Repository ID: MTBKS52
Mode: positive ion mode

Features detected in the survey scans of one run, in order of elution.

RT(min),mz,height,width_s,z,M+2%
17.12,648.644,4.6e1,18,-,-
17.12,628.588,2.9e1,6,-,-
17.12,496.491,2.5e1,6,-,-
17.12,605.899,2.3e1,5,-,-
17.12,640.567,2.0e1,2,-,-
17.12,651.661,2.0e1,3,-,-
17.12,217.107,1.9e1,8,-,-
17.12,111.017,1.9e1,4,-,-
17.12,492.457,1.7e1,8,-,-
17.12,359.230,1.7e1,5,-,-
17.12,626.569,1.6e1,6,-,-
17.12,542.574,1.4e1,2,-,-
17.13,536.521,3.7e1,5,-,-
17.13,401.942,3.1e1,12,-,-
17.13,611.643,1.8e1,7,-,-
17.13,124.091,1.3e1,6,-,-
17.13,668.625,1.3e1,3,-,-
17.13,517.444,1.1e1,8,-,-
17.14,560.522,3.2e1,7,-,-
17.14,674.663,2.8e1,16,-,-
17.14,566.875,2.5e1,4,-,-
17.14,625.647,2.0e1,3,-,-
17.14,498.502,2.0e1,6,-,-
17.14,111.019,1.9e1,4,-,-
17.15,520.496,2.3e1,6,-,-
17.15,643.598,1.5e1,3,-,-
17.15,505.447,1.2e1,7,-,-
17.15,559.360,9.1e0,5,-,-
17.16,602.563,4.2e1,7,1,-
17.16,647.635,3.0e1,8,-,-
17.16,512.517,2.9e1,9,-,-
17.16,567.562,2.9e1,10,-,-
17.16,619.446,2.2e1,6,-,-
17.16,551.532,2.1e1,5,-,-
17.16,593.394,2.0e1,4,-,-
17.16,509.477,1.7e1,7,-,-
17.16,634.880,1.7e1,11,-,-
17.16,770.856,1.5e1,6,-,-
17.16,657.613,1.0e1,5,-,-
17.17,621.614,3.0e1,6,-,-
17.17,664.676,3.0e1,9,-,-
17.17,676.684,2.7e1,3,-,-
17.17,546.501,2.6e1,7,-,-
17.17,583.598,2.5e1,5,-,-
17.17,569.581,2.0e1,13,-,-
17.17,537.915,1.9e1,3,-,-
17.17,508.927,1.6e1,6,-,-
17.17,589.551,2.2e1,3,-,-
17.17,649.658,2.1e1,3,-,-
17.17,555.573,2.0e1,10,-,-
17.17,861.623,1.4e1,5,-,-
17.18,399.307,4.6e1,4,-,-
17.18,610.618,4.5e1,7,-,-
17.18,595.598,4.2e1,16,-,-
17.18,616.582,4.1e1,16,-,-
17.18,531.392,3.2e1,5,-,-
17.18,522.498,2.9e1,8,-,-
17.18,656.612,2.3e1,6,-,-
17.18,584.599,2.2e1,4,-,-
17.18,532.484,2.2e1,3,-,-
17.18,539.533,2.0e1,10,-,-
17.18,565.545,2.0e1,3,-,-
17.18,640.578,2.0e1,4,-,-
17.18,659.623,1.7e1,6,-,-
17.18,385.291,1.7e1,9,-,-
17.18,331.214,1.6e1,7,-,-
17.19,562.528,4.1e1,5,-,-
17.19,229.144,3.9e1,32,-,-
17.19,672.642,2.5e1,11,-,-
17.19,677.685,1.8e1,7,-,-
17.19,694.709,1.3e1,3,-,-
17.19,450.390,1.2e1,5,-,-
17.20,618.597,4.6e1,9,1,-
17.20,524.520,4.5e1,18,-,-
17.20,526.534,3.4e1,16,-,-
17.20,678.691,3.0e1,11,-,-
17.20,702.693,2.5e1,8,-,-
17.20,559.379,2.1e1,5,-,-
17.20,561.517,1.5e1,13,-,-
17.21,215.128,3.3e1,5,-,-
17.21,609.616,3.1e1,5,-,-
17.21,692.718,1.9e1,3,-,-
17.21,802.796,1.9e1,4,-,-
17.21,714.695,1.6e1,12,-,-
17.21,391.286,1.5e1,3,-,-
17.21,547.510,1.4e1,8,-,-
17.21,359.239,1.3e1,6,-,-
17.21,540.428,1.2e1,5,-,-
17.22,859.609,4.9e1,12,1,-
17.22,362.924,3.9e1,4,-,-
17.22,182.192,3.3e1,32,-,-
17.22,637.649,3.0e1,9,-,-
17.22,673.895,2.2e1,3,-,-
17.22,520.488,2.2e1,3,-,-
17.22,587.518,1.2e1,3,-,-
17.22,490.436,1.0e1,8,-,-
17.23,634.866,2.9e1,12,-,-
17.23,304.972,2.7e1,6,-,-
17.23,551.543,2.3e1,12,-,-
17.23,671.636,1.4e1,6,-,-
17.23,650.657,4.5e1,26,-,-
17.23,575.409,3.2e1,12,-,-
17.23,642.589,2.9e1,5,-,-
17.23,635.629,2.6e1,3,-,-
17.23,102.088,1.6e1,5,-,-
17.23,645.618,1.5e1,8,-,-
17.23,839.661,1.4e1,4,-,-
17.23,304.298,1.2e1,10,-,-
17.23,679.699,1.1e1,6,-,-
17.23,712.910,1.0e1,5,-,-
17.24,102.129,3.1e1,20,-,-
17.24,537.919,2.6e1,9,-,-
17.24,498.500,2.2e1,13,-,-
17.24,504.454,1.9e1,5,-,-
17.24,530.842,1.6e1,3,-,-
17.25,531.387,4.3e1,9,-,-
17.25,662.656,3.9e1,14,-,-
17.25,607.598,3.6e1,17,-,-
17.25,630.595,3.4e1,8,-,-
17.25,764.536,2.8e1,8,-,-
17.25,553.560,2.7e1,16,-,-
17.25,597.613,2.5e1,8,-,-
17.25,603.565,2.3e1,6,-,-
17.25,628.581,2.2e1,8,-,-
17.25,765.526,1.4e1,7,-,-
17.26,636.639,4.2e1,15,-,-
17.26,583.607,2.3e1,4,-,-
17.26,654.591,1.6e1,4,-,-
17.26,870.776,1.2e1,5,-,-
17.27,355.287,4.6e1,11,-,-
17.27,538.536,4.5e1,11,-,-
17.27,658.627,3.3e1,24,-,-
17.27,763.517,2.8e1,5,-,-
17.27,633.619,2.5e1,18,-,-
17.27,102.092,2.5e1,2,-,-
17.27,182.979,2.4e1,5,-,-
17.27,186.154,1.9e1,4,-,-
17.27,584.503,1.7e1,4,-,-
17.27,598.642,1.7e1,5,-,-
17.27,535.501,1.7e1,5,-,-
17.27,664.445,1.6e1,4,-,-
17.27,667.710,1.2e1,4,-,-
17.27,626.555,1.1e1,4,-,-
17.28,536.517,4.7e1,12,-,-
17.28,355.278,4.6e1,7,-,-
17.28,708.505,4.1e1,6,-,-
17.28,554.563,3.9e1,6,-,-
17.28,676.681,3.3e1,11,-,-
17.28,534.507,3.3e1,11,-,-
17.28,605.902,3.0e1,7,-,-
17.28,605.582,2.7e1,18,-,-
17.28,623.637,2.5e1,10,-,-
17.28,597.603,2.3e1,3,-,-
17.28,751.529,2.3e1,3,-,-
17.28,600.545,2.2e1,4,-,-
17.28,558.509,1.7e1,3,-,-
17.28,521.486,1.6e1,7,-,-
17.28,708.745,1.0e1,3,-,-
17.28,646.632,4.8e1,15,-,-
17.28,663.450,4.7e1,5,-,-
17.28,562.538,4.3e1,6,-,-
17.28,602.560,3.7e1,18,-,-
17.28,548.519,3.7e1,22,-,-
17.28,229.143,3.5e1,7,-,-
17.28,341.265,1.6e1,9,-,-
17.28,689.668,1.5e1,8,-,-
17.28,802.783,1.3e1,4,-,-
17.29,593.585,3.0e1,4,-,-
17.29,563.523,2.7e1,4,-,-
17.29,603.572,2.2e1,6,-,-
17.29,666.688,2.1e1,3,-,-
17.29,591.563,2.0e1,2,-,-
17.29,696.652,1.3e1,3,-,-
17.29,173.082,1.1e1,5,-,-
17.30,362.932,4.7e1,11,-,-
17.30,540.551,3.4e1,10,1,-
17.30,546.502,2.3e1,4,-,-
17.30,631.598,2.0e1,4,-,-
17.30,400.320,1.9e1,8,-,-
17.31,588.546,3.4e1,5,-,-
17.31,520.490,3.1e1,8,-,-
17.31,621.622,3.1e1,4,-,-
17.31,678.680,2.7e1,4,-,-
17.31,690.708,2.1e1,9,-,-
17.31,673.896,2.1e1,3,-,-
17.31,533.487,9.1e0,3,-,-
17.31,657.635,9.1e0,3,-,-
17.32,636.650,3.8e1,4,-,-
17.32,662.647,3.2e1,4,-,-
17.32,649.650,2.1e1,6,-,-
17.32,659.635,1.6e1,8,-,-
17.32,666.698,1.6e1,6,-,-
17.33,582.598,4.2e1,3,-,-
17.33,494.465,2.3e1,7,-,-
17.33,518.464,1.6e1,5,-,-
17.33,694.726,1.3e1,7,-,-
17.34,522.510,4.1e1,6,-,-
17.34,487.357,3.9e1,5,-,-
17.34,527.532,1.9e1,10,-,-
17.34,186.150,1.7e1,3,-,-
17.34,643.594,1.5e1,4,-,-
17.34,393.304,1.5e1,9,-,-
17.34,596.608,4.9e1,17,1,-
17.34,658.638,3.0e1,5,-,-
17.34,575.418,2.7e1,7,-,-
17.34,625.648,2.1e1,6,-,-
17.34,770.853,2.0e1,5,-,-
17.34,670.623,2.0e1,5,-,-
17.34,675.646,1.7e1,8,-,-
17.34,780.850,1.1e1,3,-,-
17.35,610.635,4.1e1,10,-,-
17.35,702.861,2.4e1,3,-,-
17.35,619.603,2.2e1,3,-,-
17.35,112.090,1.9e1,6,-,-
17.35,691.690,1.1e1,8,-,-
17.35,391.274,1.0e1,5,-,-
17.36,614.555,2.5e1,5,-,-
17.36,427.295,2.5e1,14,-,-
17.36,444.345,2.0e1,5,-,-
17.36,563.532,1.5e1,5,-,-
17.36,136.022,1.0e1,4,-,-
17.36,397.284,1.0e1,3,-,-
17.37,498.902,3.2e1,3,-,-
17.37,102.131,3.1e1,8,-,-
17.37,628.580,2.9e1,4,-,-
17.37,512.515,2.8e1,6,-,-
17.37,619.434,2.2e1,5,-,-
17.37,525.527,1.9e1,10,-,-
17.37,558.503,1.7e1,5,-,-
17.37,326.880,1.6e1,9,-,-
17.37,365.885,1.2e1,4,-,-
17.38,524.512,4.0e1,5,-,-
17.38,660.639,3.7e1,12,-,-
17.38,401.935,3.3e1,6,-,-
17.38,607.606,3.0e1,4,-,-
17.38,537.913,2.5e1,6,-,-
17.38,339.346,1.7e1,4,-,-
17.39,383.276,1.4e1,4,-,-
17.39,331.213,1.1e1,4,-,-
17.39,631.606,1.9e1,5,-,-
17.39,466.421,1.6e1,5,-,-
17.39,679.696,1.5e1,6,-,-
17.39,444.329,1.3e1,6,-,-
17.39,816.577,1.1e1,3,-,-
17.40,644.616,3.2e1,6,-,-
17.40,537.515,2.0e1,6,-,-
17.40,572.528,2.0e1,6,-,-
17.40,124.087,1.7e1,11,-,-
17.40,712.689,1.2e1,3,-,-
17.41,588.543,2.6e1,3,-,-
17.41,673.890,2.5e1,8,-,-
17.41,716.705,1.5e1,9,-,-
17.42,554.569,3.4e1,6,-,-
17.42,734.783,1.8e1,4,-,-
17.42,603.560,1.7e1,5,-,-
17.42,420.325,1.3e1,8,-,-
17.42,714.236,1.2e1,6,-,-
17.43,577.535,2.4e1,4,-,-
17.43,539.537,2.3e1,4,-,-
17.43,482.472,2.1e1,4,-,-
17.43,569.846,1.1e1,3,-,-
17.44,648.643,4.8e1,21,1,-
17.44,635.636,3.2e1,16,-,-
17.44,689.157,3.1e1,8,-,-
17.44,623.637,3.0e1,6,-,-
17.44,512.507,2.9e1,6,-,-
17.44,621.617,2.8e1,6,-,-
17.44,712.233,2.8e1,10,-,-
17.44,702.871,2.4e1,5,-,-
17.44,496.480,2.2e1,4,-,-
17.44,217.107,1.9e1,6,-,-
17.44,670.634,1.8e1,6,-,-
17.44,705.140,1.4e1,6,-,-
17.44,718.724,1.2e1,3,-,-
17.45,582.592,4.2e1,12,-,-
17.45,662.661,3.4e1,11,-,-
17.45,619.592,3.4e1,9,-,-
17.45,522.500,3.1e1,4,-,-
17.45,664.673,3.0e1,6,-,-
17.45,560.511,2.6e1,8,-,-
17.45,555.576,2.0e1,3,-,-
17.45,569.588,1.8e1,4,-,-
17.45,257.139,1.3e1,5,-,-
17.45,535.506,1.2e1,7,-,-
17.45,824.562,1.1e1,6,-,-
17.45,338.343,3.9e1,7,-,-
17.45,616.585,3.6e1,6,-,-
17.45,588.555,3.4e1,5,-,-
17.45,419.311,3.2e1,5,-,-
17.45,605.893,2.8e1,9,-,-
17.45,678.688,2.7e1,6,-,-
17.45,586.541,2.6e1,6,-,-
17.45,523.504,2.5e1,8,-,-
17.45,676.665,2.5e1,5,-,-
17.45,637.657,2.3e1,4,-,-
17.45,689.681,1.3e1,4,-,-
17.45,484.484,1.1e1,5,-,-
17.46,595.601,2.9e1,10,-,-
17.46,656.597,1.9e1,4,-,-
17.46,103.955,1.8e1,5,-,-
17.46,601.553,1.7e1,5,-,-
17.46,693.709,1.4e1,7,-,-
17.46,938.783,1.4e1,4,-,-
17.46,702.222,1.3e1,7,-,-
17.47,540.546,4.1e1,14,-,-
17.47,401.940,3.5e1,16,-,-
17.47,549.518,2.6e1,4,-,-
17.47,609.619,2.5e1,5,-,-
17.47,625.638,2.4e1,4,-,-
17.47,691.155,2.1e1,6,-,-
17.47,508.928,2.1e1,7,-,-
17.47,700.667,2.0e1,5,-,-
17.47,637.421,2.0e1,5,-,-
17.47,507.470,1.1e1,9,-,-
17.48,618.591,4.9e1,3,-,-
17.48,455.311,4.4e1,11,-,-
17.48,593.584,3.2e1,5,-,-
17.48,672.641,2.6e1,14,-,-
17.48,508.490,2.3e1,13,-,-
17.48,546.497,2.3e1,7,-,-
17.48,645.621,2.2e1,4,-,-
17.48,773.804,2.1e1,4,-,-
17.48,706.706,1.9e1,8,-,-
17.48,555.570,1.8e1,8,-,-
17.48,575.524,1.7e1,3,-,-
17.48,572.513,1.5e1,7,-,-
17.48,701.236,1.5e1,4,-,-
17.48,587.526,1.5e1,7,-,-
17.48,654.590,1.4e1,7,-,-
17.49,588.555,3.4e1,5,-,-
17.49,560.519,3.3e1,12,-,-
17.49,510.507,3.1e1,14,-,-
17.49,1003.246,2.4e1,5,-,-
17.49,581.587,2.4e1,2,-,-
17.49,570.598,2.0e1,6,-,-
17.49,686.669,1.9e1,12,-,-
17.50,604.589,4.2e1,4,-,-
17.50,536.516,3.8e1,15,-,-
17.50,229.142,3.7e1,19,-,-
17.50,658.620,3.1e1,4,-,-
17.50,633.619,2.5e1,5,-,-
17.50,877.849,1.9e1,10,-,-
17.50,511.501,1.7e1,10,-,-
17.50,653.668,1.5e1,3,-,-
17.50,462.852,1.4e1,3,-,-
17.50,624.640,4.5e1,10,-,-
17.50,636.646,4.4e1,4,-,-
17.50,579.565,3.7e1,9,-,-
17.50,607.601,2.7e1,2,-,-
17.50,688.672,2.5e1,27,-,-
17.50,663.656,2.4e1,5,-,-
17.50,556.580,1.5e1,6,-,-
17.51,524.517,3.7e1,3,-,-
17.51,526.532,3.3e1,8,-,-
17.51,623.443,3.2e1,5,-,-
17.51,617.589,2.6e1,5,-,-
17.51,658.630,2.5e1,7,-,-
17.51,605.578,2.4e1,5,-,-
17.51,577.551,2.1e1,6,-,-
17.51,551.540,2.0e1,5,-,-
17.52,304.975,3.5e1,11,-,-
17.52,638.654,3.3e1,15,-,-
17.52,534.508,2.9e1,11,-,-
17.52,672.652,2.8e1,5,-,-
17.53,552.555,4.9e1,8,1,-
17.53,215.125,3.1e1,7,-,-
17.53,614.564,2.2e1,7,-,-
17.53,551.529,2.1e1,4,-,-
17.53,712.909,1.1e1,4,-,-
17.54,610.624,4.9e1,12,-,-
17.54,644.615,3.8e1,9,-,-
17.54,660.642,3.4e1,8,-,-
17.54,574.525,3.2e1,13,-,-
17.54,678.677,2.8e1,3,-,-
17.54,508.482,2.6e1,8,-,-
17.54,605.588,2.4e1,11,-,-
17.54,487.370,2.0e1,8,-,-
17.54,442.296,1.7e1,4,-,-
17.54,393.299,1.7e1,6,-,-
17.54,111.017,1.4e1,4,-,-
17.55,562.534,4.2e1,14,-,-
17.55,102.090,1.7e1,5,-,-
17.55,561.511,1.6e1,9,-,-
17.55,615.567,1.5e1,6,-,-
17.55,718.747,1.3e1,4,-,-
17.56,338.348,3.8e1,6,-,-
17.56,609.609,2.9e1,6,-,-
17.56,112.086,2.3e1,14,-,-
17.56,546.508,2.1e1,8,-,-
17.56,741.878,1.7e1,3,-,-
17.56,544.482,1.6e1,4,-,-
17.56,870.766,1.4e1,3,-,-
17.56,484.492,1.3e1,5,-,-
17.56,598.630,1.3e1,5,-,-
17.56,579.575,2.8e1,6,-,-
17.56,676.665,2.8e1,7,-,-
17.56,567.563,2.7e1,13,-,-
17.56,674.664,2.7e1,2,-,-
17.56,496.494,2.2e1,4,-,-
17.56,597.616,2.1e1,4,-,-
